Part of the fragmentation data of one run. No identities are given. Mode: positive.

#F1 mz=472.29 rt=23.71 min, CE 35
m/z = 140.04 | int = 0.071; m/z = 158.15 | int = 0.077; m/z = 175.11 | int = 0.167; m/z = 212.09 | int = 0.126; m/z = 230.15 | int = 0.024
m/z = 255.08 | int = 1.000; m/z = 272.20 | int = 0.372; m/z = 280.18 | int = 0.054; m/z = 324.09 | int = 0.021; m/z = 385.41 | int = 0.023
m/z = 393.34 | int = 0.025; m/z = 436.37 | int = 0.034; m/z = 437.31 | int = 0.033; m/z = 442.33 | int = 0.171; m/z = 454.34 | int = 0.153
m/z = 455.30 | int = 0.078

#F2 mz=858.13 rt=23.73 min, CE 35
m/z = 436.82 | int = 0.045; m/z = 542.57 | int = 0.065; m/z = 567.30 | int = 0.053; m/z = 582.30 | int = 0.045; m/z = 743.24 | int = 0.074
m/z = 750.01 | int = 0.055; m/z = 764.57 | int = 0.052; m/z = 793.64 | int = 0.052; m/z = 798.60 | int = 0.048; m/z = 821.80 | int = 0.048
m/z = 822.76 | int = 0.085; m/z = 823.59 | int = 0.044; m/z = 827.53 | int = 0.083; m/z = 828.32 | int = 0.041; m/z = 838.20 | int = 0.043
m/z = 839.42 | int = 0.115; m/z = 840.40 | int = 0.406; m/z = 841.35 | int = 1.000

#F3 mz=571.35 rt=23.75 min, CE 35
m/z = 175.06 | int = 0.069; m/z = 212.06 | int = 0.169; m/z = 255.12 | int = 0.862; m/z = 271.34 | int = 0.026; m/z = 272.15 | int = 0.258
m/z = 325.29 | int = 0.028; m/z = 351.40 | int = 0.044; m/z = 354.24 | int = 0.126; m/z = 368.21 | int = 0.182; m/z = 385.30 | int = 0.093
m/z = 454.31 | int = 0.073; m/z = 472.36 | int = 0.058; m/z = 535.43 | int = 0.083; m/z = 536.50 | int = 0.053; m/z = 537.50 | int = 0.034
m/z = 541.40 | int = 0.201; m/z = 553.37 | int = 1.000; m/z = 554.38 | int = 0.296

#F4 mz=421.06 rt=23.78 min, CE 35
m/z = 209.99 | int = 1.000; m/z = 403.05 | int = 0.079; m/z = 404.03 | int = 0.306

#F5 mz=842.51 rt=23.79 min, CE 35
m/z = 255.12 | int = 0.122; m/z = 272.19 | int = 0.159; m/z = 282.17 | int = 0.069; m/z = 353.12 | int = 0.086; m/z = 385.37 | int = 0.074
m/z = 436.18 | int = 0.480; m/z = 454.30 | int = 0.179; m/z = 472.28 | int = 0.108; m/z = 482.22 | int = 0.079; m/z = 535.29 | int = 0.303
m/z = 553.37 | int = 0.242; m/z = 571.42 | int = 0.142; m/z = 780.61 | int = 0.094; m/z = 798.57 | int = 0.704; m/z = 807.62 | int = 0.082
m/z = 812.57 | int = 0.162; m/z = 824.57 | int = 1.000; m/z = 825.62 | int = 0.140

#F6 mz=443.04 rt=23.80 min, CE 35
m/z = 156.03 | int = 0.056; m/z = 178.11 | int = 0.034; m/z = 200.02 | int = 0.372; m/z = 231.95 | int = 0.095; m/z = 234.17 | int = 0.031
m/z = 264.95 | int = 0.292; m/z = 265.97 | int = 1.000; m/z = 323.05 | int = 0.154; m/z = 334.09 | int = 0.027; m/z = 336.12 | int = 0.124
m/z = 384.11 | int = 0.022; m/z = 425.25 | int = 0.085; m/z = 426.08 | int = 0.427

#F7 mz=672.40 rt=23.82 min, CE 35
m/z = 212.18 | int = 0.041; m/z = 255.10 | int = 0.357; m/z = 270.08 | int = 0.067; m/z = 272.21 | int = 0.105; m/z = 288.20 | int = 0.033
m/z = 368.16 | int = 0.050; m/z = 383.15 | int = 0.035; m/z = 385.40 | int = 0.053; m/z = 454.43 | int = 0.031; m/z = 472.40 | int = 0.057
m/z = 593.48 | int = 0.051; m/z = 610.66 | int = 0.042; m/z = 619.43 | int = 0.040; m/z = 628.48 | int = 1.000; m/z = 637.48 | int = 0.068
m/z = 642.52 | int = 0.077; m/z = 654.55 | int = 0.299; m/z = 655.52 | int = 0.150

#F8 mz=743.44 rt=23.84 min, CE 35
m/z = 254.21 | int = 0.051; m/z = 255.13 | int = 0.245; m/z = 272.18 | int = 0.137; m/z = 320.11 | int = 0.171; m/z = 337.07 | int = 0.147
m/z = 385.38 | int = 0.064; m/z = 436.10 | int = 0.173; m/z = 454.27 | int = 0.132; m/z = 472.40 | int = 0.082; m/z = 571.47 | int = 0.053
m/z = 664.53 | int = 0.061; m/z = 681.46 | int = 0.060; m/z = 699.55 | int = 0.513; m/z = 707.50 | int = 0.045; m/z = 708.52 | int = 0.044
m/z = 713.44 | int = 0.089; m/z = 725.50 | int = 1.000; m/z = 726.60 | int = 0.118

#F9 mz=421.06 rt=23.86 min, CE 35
m/z = 178.04 | int = 0.024; m/z = 210.02 | int = 1.000; m/z = 403.13 | int = 0.086; m/z = 404.11 | int = 0.322

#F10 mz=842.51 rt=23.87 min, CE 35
m/z = 254.23 | int = 0.054; m/z = 255.16 | int = 0.123; m/z = 272.17 | int = 0.148; m/z = 353.11 | int = 0.085; m/z = 385.34 | int = 0.079
m/z = 436.20 | int = 0.472; m/z = 454.28 | int = 0.186; m/z = 472.34 | int = 0.125; m/z = 508.43 | int = 0.061; m/z = 535.27 | int = 0.278
m/z = 553.39 | int = 0.228; m/z = 571.41 | int = 0.125; m/z = 672.44 | int = 0.060; m/z = 780.54 | int = 0.086; m/z = 798.64 | int = 0.713
m/z = 812.59 | int = 0.167; m/z = 824.60 | int = 1.000; m/z = 825.54 | int = 0.171

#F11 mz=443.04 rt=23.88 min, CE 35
m/z = 155.96 | int = 0.053; m/z = 178.15 | int = 0.033; m/z = 200.02 | int = 0.343; m/z = 232.04 | int = 0.097; m/z = 234.03 | int = 0.035
m/z = 265.00 | int = 0.267; m/z = 265.96 | int = 1.000; m/z = 323.06 | int = 0.151; m/z = 334.04 | int = 0.027; m/z = 336.09 | int = 0.129
m/z = 384.07 | int = 0.025; m/z = 425.36 | int = 0.088; m/z = 426.10 | int = 0.401

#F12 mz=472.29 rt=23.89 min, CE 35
m/z = 140.05 | int = 0.072; m/z = 158.04 | int = 0.095; m/z = 175.08 | int = 0.182; m/z = 212.11 | int = 0.132; m/z = 230.09 | int = 0.027
m/z = 254.41 | int = 0.133; m/z = 255.18 | int = 1.000; m/z = 272.19 | int = 0.407; m/z = 280.16 | int = 0.060; m/z = 385.48 | int = 0.024
m/z = 393.45 | int = 0.023; m/z = 425.32 | int = 0.022; m/z = 426.23 | int = 0.022; m/z = 436.29 | int = 0.042; m/z = 437.31 | int = 0.032
m/z = 442.38 | int = 0.172; m/z = 454.32 | int = 0.176; m/z = 455.30 | int = 0.094

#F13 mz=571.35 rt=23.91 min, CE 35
m/z = 175.12 | int = 0.074; m/z = 212.10 | int = 0.155; m/z = 255.06 | int = 0.871; m/z = 271.34 | int = 0.031; m/z = 272.22 | int = 0.264
m/z = 325.28 | int = 0.025; m/z = 351.26 | int = 0.048; m/z = 354.24 | int = 0.121; m/z = 368.26 | int = 0.188; m/z = 385.37 | int = 0.094
m/z = 454.33 | int = 0.078; m/z = 472.35 | int = 0.052; m/z = 535.33 | int = 0.087; m/z = 536.38 | int = 0.046; m/z = 537.49 | int = 0.037
m/z = 541.43 | int = 0.180; m/z = 553.42 | int = 1.000; m/z = 554.44 | int = 0.306

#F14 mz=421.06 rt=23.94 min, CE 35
m/z = 178.05 | int = 0.020; m/z = 210.03 | int = 1.000; m/z = 403.00 | int = 0.086; m/z = 404.00 | int = 0.343

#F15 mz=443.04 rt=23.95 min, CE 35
m/z = 156.01 | int = 0.056; m/z = 178.03 | int = 0.033; m/z = 200.04 | int = 0.371; m/z = 231.99 | int = 0.103; m/z = 234.05 | int = 0.034
m/z = 265.06 | int = 0.354; m/z = 266.10 | int = 1.000; m/z = 323.08 | int = 0.169; m/z = 334.02 | int = 0.027; m/z = 336.02 | int = 0.135
m/z = 383.99 | int = 0.031; m/z = 425.31 | int = 0.103; m/z = 426.09 | int = 0.448

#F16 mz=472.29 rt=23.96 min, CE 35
m/z = 140.05 | int = 0.081; m/z = 158.08 | int = 0.098; m/z = 175.14 | int = 0.210; m/z = 212.19 | int = 0.140; m/z = 230.20 | int = 0.035
m/z = 254.44 | int = 0.172; m/z = 255.18 | int = 1.000; m/z = 272.19 | int = 0.413; m/z = 280.20 | int = 0.066; m/z = 385.34 | int = 0.027
m/z = 393.29 | int = 0.027; m/z = 425.26 | int = 0.028; m/z = 426.26 | int = 0.026; m/z = 436.37 | int = 0.045; m/z = 437.38 | int = 0.039
m/z = 442.33 | int = 0.200; m/z = 454.37 | int = 0.184; m/z = 455.30 | int = 0.096

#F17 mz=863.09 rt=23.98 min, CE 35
m/z = 440.35 | int = 0.168; m/z = 441.18 | int = 0.412; m/z = 442.16 | int = 0.200; m/z = 443.22 | int = 0.168; m/z = 445.20 | int = 0.179
m/z = 494.22 | int = 0.367; m/z = 495.27 | int = 0.208; m/z = 496.28 | int = 0.171; m/z = 650.59 | int = 0.273; m/z = 651.24 | int = 0.668
m/z = 652.18 | int = 1.000; m/z = 818.92 | int = 0.128; m/z = 819.78 | int = 0.129; m/z = 842.15 | int = 0.148; m/z = 843.12 | int = 0.191
m/z = 844.08 | int = 0.345; m/z = 845.18 | int = 0.455; m/z = 846.06 | int = 0.147

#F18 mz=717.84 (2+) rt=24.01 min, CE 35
m/z = 276.23 | int = 0.075; m/z = 390.18 | int = 0.119; m/z = 483.26 | int = 0.106; m/z = 487.14 | int = 0.088; m/z = 491.31 | int = 0.176
m/z = 582.35 | int = 0.151; m/z = 595.30 | int = 0.350; m/z = 600.23 | int = 0.107; m/z = 699.34 | int = 0.165; m/z = 700.39 | int = 1.000
m/z = 706.42 | int = 0.516; m/z = 708.77 | int = 0.199; m/z = 835.45 | int = 0.938; m/z = 934.58 | int = 0.601; m/z = 944.45 | int = 0.076
m/z = 1120.70 | int = 0.287; m/z = 1189.66 | int = 0.083; m/z = 1207.73 | int = 0.505

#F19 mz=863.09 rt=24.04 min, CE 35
m/z = 440.25 | int = 0.092; m/z = 441.23 | int = 0.188; m/z = 443.17 | int = 0.176; m/z = 445.24 | int = 0.133; m/z = 494.33 | int = 0.258
m/z = 495.33 | int = 0.143; m/z = 496.38 | int = 0.168; m/z = 650.92 | int = 0.595; m/z = 652.09 | int = 1.000; m/z = 747.81 | int = 0.092
m/z = 792.48 | int = 0.137; m/z = 819.47 | int = 0.122; m/z = 827.39 | int = 0.088; m/z = 828.26 | int = 0.110; m/z = 842.16 | int = 0.147
m/z = 844.21 | int = 0.275; m/z = 845.33 | int = 0.408; m/z = 846.41 | int = 0.237

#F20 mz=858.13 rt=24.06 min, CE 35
m/z = 297.38 | int = 0.097; m/z = 385.19 | int = 0.086; m/z = 454.51 | int = 0.230; m/z = 455.43 | int = 0.093; m/z = 568.18 | int = 0.109
m/z = 592.65 | int = 0.086; m/z = 593.51 | int = 0.298; m/z = 764.95 | int = 0.093; m/z = 784.53 | int = 0.092; m/z = 813.62 | int = 0.485
m/z = 814.73 | int = 0.103; m/z = 829.19 | int = 0.090; m/z = 837.62 | int = 0.116; m/z = 838.97 | int = 0.214; m/z = 839.72 | int = 0.970
m/z = 840.64 | int = 0.586; m/z = 841.53 | int = 1.000; m/z = 844.67 | int = 0.113

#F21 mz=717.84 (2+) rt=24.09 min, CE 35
m/z = 491.32 | int = 0.119; m/z = 506.99 | int = 0.109; m/z = 539.98 | int = 0.171; m/z = 582.39 | int = 0.209; m/z = 595.24 | int = 0.250
m/z = 600.54 | int = 0.135; m/z = 619.45 | int = 0.107; m/z = 686.74 | int = 0.118; m/z = 689.39 | int = 0.108; m/z = 699.41 | int = 0.298
m/z = 700.28 | int = 1.000; m/z = 701.12 | int = 0.151; m/z = 706.50 | int = 0.403; m/z = 708.93 | int = 0.119; m/z = 835.53 | int = 0.955
m/z = 934.55 | int = 0.715; m/z = 1120.62 | int = 0.250; m/z = 1207.56 | int = 0.534

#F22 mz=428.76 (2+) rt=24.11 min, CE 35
m/z = 185.00 | int = 0.043; m/z = 272.13 | int = 0.029; m/z = 286.17 | int = 0.042; m/z = 335.96 | int = 0.036; m/z = 341.08 | int = 0.104
m/z = 367.07 | int = 0.053; m/z = 385.21 | int = 0.064; m/z = 392.02 | int = 0.037; m/z = 410.17 | int = 0.088; m/z = 411.11 | int = 0.042
m/z = 419.85 | int = 1.000; m/z = 420.56 | int = 0.059; m/z = 472.35 | int = 0.206; m/z = 571.46 | int = 0.080; m/z = 672.56 | int = 0.461
m/z = 725.50 | int = 0.052; m/z = 743.57 | int = 0.204

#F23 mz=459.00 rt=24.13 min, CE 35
m/z = 249.96 | int = 0.061; m/z = 331.10 | int = 0.085; m/z = 338.98 | int = 0.374; m/z = 349.02 | int = 0.028; m/z = 352.11 | int = 0.078
m/z = 364.94 | int = 0.032; m/z = 382.99 | int = 1.000; m/z = 440.20 | int = 0.026; m/z = 441.36 | int = 0.096; m/z = 442.07 | int = 0.244

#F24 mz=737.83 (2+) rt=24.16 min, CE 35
m/z = 592.41 | int = 1.000; m/z = 619.14 | int = 0.083; m/z = 644.04 | int = 0.137; m/z = 652.85 | int = 0.393; m/z = 663.91 | int = 0.099
m/z = 715.02 | int = 0.129; m/z = 719.10 | int = 0.088; m/z = 719.95 | int = 0.110; m/z = 720.60 | int = 0.133; m/z = 727.92 | int = 0.097
m/z = 728.84 | int = 0.076; m/z = 755.55 | int = 0.119; m/z = 856.58 | int = 0.132; m/z = 865.46 | int = 0.263; m/z = 883.40 | int = 0.511
m/z = 971.58 | int = 0.191; m/z = 1157.62 | int = 0.306; m/z = 1271.60 | int = 0.155

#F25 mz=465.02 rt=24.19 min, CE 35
m/z = 445.12 | int = 1.000; m/z = 447.05 | int = 0.220; m/z = 448.06 | int = 0.064

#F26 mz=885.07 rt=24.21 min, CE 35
m/z = 445.07 | int = 0.158; m/z = 446.01 | int = 0.119; m/z = 462.15 | int = 0.324; m/z = 463.25 | int = 0.193; m/z = 464.17 | int = 0.405
m/z = 465.23 | int = 0.617; m/z = 513.37 | int = 1.000; m/z = 674.32 | int = 0.219; m/z = 708.37 | int = 0.168; m/z = 750.24 | int = 0.108
m/z = 840.56 | int = 0.144; m/z = 844.15 | int = 0.318; m/z = 854.91 | int = 0.146; m/z = 863.72 | int = 0.102; m/z = 864.85 | int = 0.539
m/z = 866.36 | int = 0.779; m/z = 867.39 | int = 0.455; m/z = 868.39 | int = 0.380

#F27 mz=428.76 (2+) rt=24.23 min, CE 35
m/z = 185.00 | int = 0.044; m/z = 272.34 | int = 0.030; m/z = 286.13 | int = 0.040; m/z = 336.04 | int = 0.076; m/z = 341.09 | int = 0.100
m/z = 358.14 | int = 0.027; m/z = 367.23 | int = 0.037; m/z = 385.25 | int = 0.056; m/z = 392.00 | int = 0.073; m/z = 409.59 | int = 0.039
m/z = 410.23 | int = 0.178; m/z = 411.16 | int = 0.042; m/z = 419.86 | int = 1.000; m/z = 472.40 | int = 0.198; m/z = 571.54 | int = 0.108
m/z = 672.44 | int = 0.465; m/z = 725.58 | int = 0.048; m/z = 743.61 | int = 0.229

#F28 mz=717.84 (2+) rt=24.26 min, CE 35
m/z = 491.35 | int = 0.202; m/z = 582.63 | int = 0.099; m/z = 583.35 | int = 0.097; m/z = 595.51 | int = 0.237; m/z = 600.31 | int = 0.160
m/z = 604.36 | int = 0.108; m/z = 619.56 | int = 0.132; m/z = 699.21 | int = 0.328; m/z = 700.28 | int = 1.000; m/z = 701.16 | int = 0.112
m/z = 706.52 | int = 0.579; m/z = 708.82 | int = 0.143; m/z = 835.51 | int = 0.744; m/z = 934.65 | int = 0.693; m/z = 1120.54 | int = 0.354
m/z = 1189.58 | int = 0.123; m/z = 1207.61 | int = 0.394; m/z = 1288.55 | int = 0.134

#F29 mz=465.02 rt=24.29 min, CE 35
m/z = 445.09 | int = 1.000; m/z = 447.02 | int = 0.242; m/z = 448.03 | int = 0.065

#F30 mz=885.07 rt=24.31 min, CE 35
m/z = 445.14 | int = 0.473; m/z = 460.11 | int = 0.259; m/z = 462.08 | int = 0.577; m/z = 463.36 | int = 0.401; m/z = 464.13 | int = 0.543
m/z = 465.07 | int = 0.843; m/z = 513.43 | int = 0.925; m/z = 674.49 | int = 0.555; m/z = 708.28 | int = 0.241; m/z = 843.91 | int = 0.274
m/z = 844.67 | int = 0.256; m/z = 854.98 | int = 0.369; m/z = 863.62 | int = 0.269; m/z = 864.86 | int = 0.748; m/z = 866.30 | int = 0.977
m/z = 866.96 | int = 0.275; m/z = 867.59 | int = 1.000; m/z = 868.48 | int = 0.870

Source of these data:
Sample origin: Homo sapiens
Acquired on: Thermo LTQ XL
Study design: In-gel proteomic characterization of pooled exercise-induced sweat to deepen coverage of the sweat protein content. Pooled sweat was separated on two SDS-PAGE gels with different loading (peptide-based vs protein-based), and gel slices were analysed.
Method: gel loaded with 2ug_Protein
Fraction: gel slice G
Material: sweat
Treatment: exercise on treadmill
Project: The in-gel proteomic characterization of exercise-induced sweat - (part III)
